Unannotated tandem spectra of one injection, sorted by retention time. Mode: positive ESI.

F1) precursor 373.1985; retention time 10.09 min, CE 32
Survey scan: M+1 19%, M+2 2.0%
{355.1887, 117}
{373.1985, 10000}

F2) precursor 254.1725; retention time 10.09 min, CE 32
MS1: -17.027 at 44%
{84.9597, 629}
{222.1469, 10000}
{240.9377, 1053}
{254.1747, 5068}

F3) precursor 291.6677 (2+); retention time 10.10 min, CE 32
{51.9406, 1366}
{67.0543, 1391}
{72.9370, 2342}
{84.0445, 5564}
{84.9606, 1648}
{101.0710, 2106}
{102.0543, 2519}
{107.0496, 1636}
{109.0650, 8414}
{109.1019, 1700}
{110.0708, 1391}
{110.8113, 1444}
{121.0633, 1680}
{123.0801, 1788}
{130.0501, 2676}
{145.1014, 1696}
{149.0968, 2185}
{190.8743, 1698}
{202.8739, 1789}
{203.8778, 1537}
{208.8846, 2748}
{218.8671, 10000}
{219.8705, 4708}
{220.8835, 4050}
{221.8853, 2464}
{261.8917, 6365}
{262.8277, 1613}
{273.1861, 5313}
{277.1086, 2015}
{277.9211, 5815}
{283.1573, 1801}
{291.6701, 1708}
{335.6373, 1526}
{408.2628, 3503}
{418.2509, 1880}
{436.2588, 1930}

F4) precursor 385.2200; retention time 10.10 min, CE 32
{68.0409, 129}
{103.1362, 138}
{109.9303, 147}
{112.8434, 147}
{273.1094, 157}
{277.1120, 500}
{285.1168, 312}
{295.1225, 678}
{302.7893, 142}
{303.1247, 771}
{313.1356, 198}
{321.1392, 587}
{339.1471, 1304}
{357.1611, 555}
{385.2201, 10000}

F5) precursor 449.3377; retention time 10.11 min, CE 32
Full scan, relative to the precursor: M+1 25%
{54.7957, 6436}
{64.2958, 5726}
{70.0276, 6045}
{74.1283, 5890}
{97.3548, 6398}
{126.2355, 7011}
{159.4431, 7981}
{419.8485, 10000}

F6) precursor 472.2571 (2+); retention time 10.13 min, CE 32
{84.0809, 63}
{118.0542, 80}
{118.0734, 76}
{118.1803, 70}
{472.2569, 10000}
{921.5200, 638}
{922.5069, 199}

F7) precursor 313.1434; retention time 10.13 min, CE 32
{67.0537, 340}
{85.0287, 422}
{91.0543, 3850}
{131.0855, 355}
{143.0838, 335}
{149.0238, 1682}
{157.1018, 326}
{185.0954, 333}
{229.1266, 303}
{265.0173, 550}
{266.8732, 490}
{266.9979, 613}
{281.0516, 2052}
{283.0297, 1467}
{295.1696, 551}
{296.9556, 388}
{297.0460, 615}
{299.0621, 10000}

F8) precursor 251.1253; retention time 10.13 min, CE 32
{80.9480, 1067}
{84.9601, 1272}
{112.1315, 742}
{160.0874, 689}
{161.0104, 1028}
{173.0107, 1709}
{174.9512, 1382}
{188.9703, 5137}
{192.9649, 1077}
{206.9807, 8140}
{208.8802, 863}
{218.9806, 5005}
{219.0555, 1379}
{220.9948, 1110}
{236.9912, 6035}
{251.1271, 10000}

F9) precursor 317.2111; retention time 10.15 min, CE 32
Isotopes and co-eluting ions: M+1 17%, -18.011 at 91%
{81.0697, 792}
{84.9595, 906}
{93.0704, 1055}
{95.0859, 1127}
{117.0693, 891}
{129.0711, 1114}
{131.0867, 1733}
{143.0859, 1294}
{145.1026, 1486}
{157.1026, 885}
{159.1169, 1208}
{171.1165, 1160}
{183.1161, 923}
{185.1327, 1301}
{187.1116, 959}
{200.8786, 873}
{201.0429, 892}
{242.9283, 1110}
{245.1538, 2812}
{259.1696, 969}
{263.1824, 692}
{271.2049, 853}
{281.1899, 2299}
{299.2015, 7139}
{317.2134, 10000}

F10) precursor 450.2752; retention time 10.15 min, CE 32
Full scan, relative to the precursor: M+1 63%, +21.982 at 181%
{89.0598, 7910}
{133.0865, 4437}
{191.8802, 4513}
{203.8813, 5763}
{303.8073, 8235}
{307.8005, 6741}
{419.8581, 10000}

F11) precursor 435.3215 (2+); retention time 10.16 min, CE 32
{70.3608, 747}
{75.0918, 1104}
{81.0700, 1535}
{84.0808, 5474}
{98.0961, 1720}
{112.1120, 9229}
{129.1373, 1562}
{147.3440, 889}
{208.1333, 973}
{209.1392, 1062}
{218.5487, 897}
{355.1600, 1625}
{373.1725, 4348}
{375.8190, 934}
{381.1736, 1554}
{391.1700, 1360}
{391.2832, 998}
{399.1796, 1582}
{408.3167, 1028}
{408.7995, 1887}
{417.1943, 3643}
{417.3112, 3261}
{417.8117, 2340}
{425.8037, 1337}
{426.3149, 10000}
{426.8167, 5582}

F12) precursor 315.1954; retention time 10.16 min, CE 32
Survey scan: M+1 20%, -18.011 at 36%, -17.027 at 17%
{119.0845, 430}
{121.0643, 457}
{131.0859, 421}
{149.0975, 592}
{155.0866, 496}
{185.0988, 575}
{213.1286, 858}
{231.1389, 671}
{253.1628, 465}
{257.1556, 497}
{279.1794, 879}
{282.9378, 421}
{283.0493, 416}
{285.0282, 640}
{297.1830, 2288}
{301.0603, 1897}
{315.1997, 10000}

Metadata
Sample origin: Homo sapiens
MS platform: Thermo Q Exactive HF-X Orbitrap
Preparation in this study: Seminal plasma (50 µL) extracted with methanol containing tryptophan-d5, dried, reconstituted in water-methanol; reversed-phase UPLC HSS T3 C18, Q Exactive HF-X Orbitrap.
Study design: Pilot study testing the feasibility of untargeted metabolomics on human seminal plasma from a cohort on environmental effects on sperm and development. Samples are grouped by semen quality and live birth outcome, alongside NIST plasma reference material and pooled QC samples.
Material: seminal plasma
Clinical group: low semen quality
Birth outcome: Not-live birth
Project: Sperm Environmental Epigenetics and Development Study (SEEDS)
